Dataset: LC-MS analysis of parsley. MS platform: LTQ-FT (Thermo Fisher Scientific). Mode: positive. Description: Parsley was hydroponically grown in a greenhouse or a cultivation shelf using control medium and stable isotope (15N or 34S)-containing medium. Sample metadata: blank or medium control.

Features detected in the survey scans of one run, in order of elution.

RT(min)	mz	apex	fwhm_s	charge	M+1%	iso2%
102.60	574.396	5.1e3	20	-	-	-
102.63	453.406	7.8e3	12	-	-	-
102.63	578.355	7.4e3	27	-	-	-
102.63	634.381	6.6e3	14	-	-	-
102.63	618.422	5.1e3	82	-	-	-
102.63	482.405	4.8e3	10	-	-	-
102.67	686.521	7.4e3	56	-	-	-
102.67	570.474	5.8e3	91	-	-	-
102.67	640.588	5.8e3	35	-	-	-
102.67	488.358	5.7e3	20	-	-	-
102.67	500.396	5.2e3	27	-	-	-
102.70	644.510	9.7e3	206	-	-	-
102.70	546.328	7.2e3	28	-	-	-
102.70	844.088	7.0e3	63	-	-	-
102.70	511.252	6.7e3	14	-	-	-
102.70	542.406	6.5e3	36	-	-	-
102.70	1118.870	6.4e3	22	-	-	-
102.70	451.071	5.4e3	29	-	-	-
102.70	474.343	5.3e3	22	-	-	-
102.70	546.437	4.9e3	18	-	-	-
102.70	682.402	4.6e3	18	-	-	-
102.73	520.339	9.1e3	295	-	-	-
102.73	710.492	6.8e3	31	-	-	-
102.73	415.194	6.4e3	33	-	-	-
102.73	518.297	6.4e3	29	-	-	-
102.73	500.270	6.1e3	14	-	-	-
102.73	476.322	6.1e3	35	-	-	-
102.73	404.264	5.8e3	18	-	-	-
102.73	616.442	5.7e3	57	-	-	-
102.73	390.212	5.5e3	18	-	-	-
102.73	564.278	5.3e3	14	-	-	-
102.73	760.558	5.1e3	16	-	-	-
102.73	546.364	5.0e3	14	-	-	-
102.77	610.344	7.1e3	50	-	-	-
102.77	534.292	5.8e3	35	-	-	-
102.77	810.684	5.0e3	12	-	-	-
102.77	554.442	4.5e3	10	-	-	-
102.80	624.594	7.9e3	41	-	-	-
102.80	356.455	7.8e3	22	-	-	-
102.80	562.323	7.8e3	107	-	-	-
102.80	610.578	6.4e3	73	-	-	-
102.80	412.254	6.1e3	46	-	-	-
102.80	272.191	5.1e3	22	-	-	-
102.80	381.189	4.7e3	16	-	-	-
102.80	572.416	4.2e3	18	-	-	-
102.83	560.416	6.3e3	12	-	-	-
102.83	602.427	4.8e3	38	-	-	-
102.87	381.042	7.4e3	26	-	-	-
102.87	334.857	5.6e3	36	-	-	-
102.87	517.262	5.4e3	10	-	-	-
102.87	571.273	4.7e3	29	-	-	-
102.87	496.312	4.2e3	18	-	-	-
102.90	424.254	6.0e3	84	-	-	-
102.90	498.291	5.7e3	37	-	-	-
102.90	558.473	5.2e3	32	-	-	-
102.90	458.384	5.0e3	24	-	-	-
102.90	749.424	5.0e3	28	-	-	-
102.90	569.294	4.7e3	28	-	-	-
102.90	427.230	4.6e3	23	-	-	-
102.94	480.281	7.8e3	36	-	-	-
102.94	518.333	7.2e3	33	-	-	-
102.94	358.295	6.8e3	10	-	-	-
102.94	519.139	6.6e3	10	-	-	-
102.94	496.276	6.4e3	53	-	-	-
102.94	520.969	6.1e3	26	-	-	-
102.94	439.230	6.0e3	81	-	-	-
102.94	348.202	5.4e3	10	-	-	-
102.94	632.475	5.0e3	18	-	-	-
102.94	638.572	4.6e3	18	-	-	-
102.94	384.347	4.5e3	27	-	-	-
102.94	680.619	4.4e3	19	-	-	-
102.94	768.673	4.1e3	10	-	-	-
102.97	1113.022	8.2e3	33	-	-	-
102.97	538.322	6.6e3	52	-	-	-
102.97	718.424	6.4e3	50	-	-	-
102.97	438.234	5.6e3	67	-	-	-
102.97	517.387	5.2e3	34	-	-	-
102.97	627.336	5.2e3	15	-	-	-
102.97	611.303	4.2e3	24	-	-	-
103.01	866.461	8.6e3	110	-	-	-
103.01	522.292	8.3e3	41	-	-	-
103.01	429.261	7.3e3	17	-	-	-
103.01	552.338	6.4e3	43	-	-	-
103.01	658.527	6.1e3	10	-	-	-
103.01	471.220	5.5e3	59	-	-	-
103.01	708.512	4.6e3	15	-	-	-
103.01	646.417	4.6e3	33	-	-	-
103.01	446.239	4.4e3	21	-	-	-
103.04	409.256	8.5e3	36	-	-	-
103.04	443.225	8.4e3	20	-	-	-
103.04	398.363	8.3e3	18	-	-	-
103.04	656.510	5.8e3	31	-	-	-
103.04	574.469	5.5e3	43	-	-	-
103.04	546.328	4.3e3	32	-	-	-
103.04	450.234	4.1e3	19	-	-	-
103.08	492.317	9.3e3	20	-	-	-
103.08	558.437	6.6e3	17	-	-	-
103.08	512.432	6.4e3	120	-	-	-
103.08	455.225	6.4e3	79	-	-	-
103.08	350.218	6.2e3	23	-	-	-
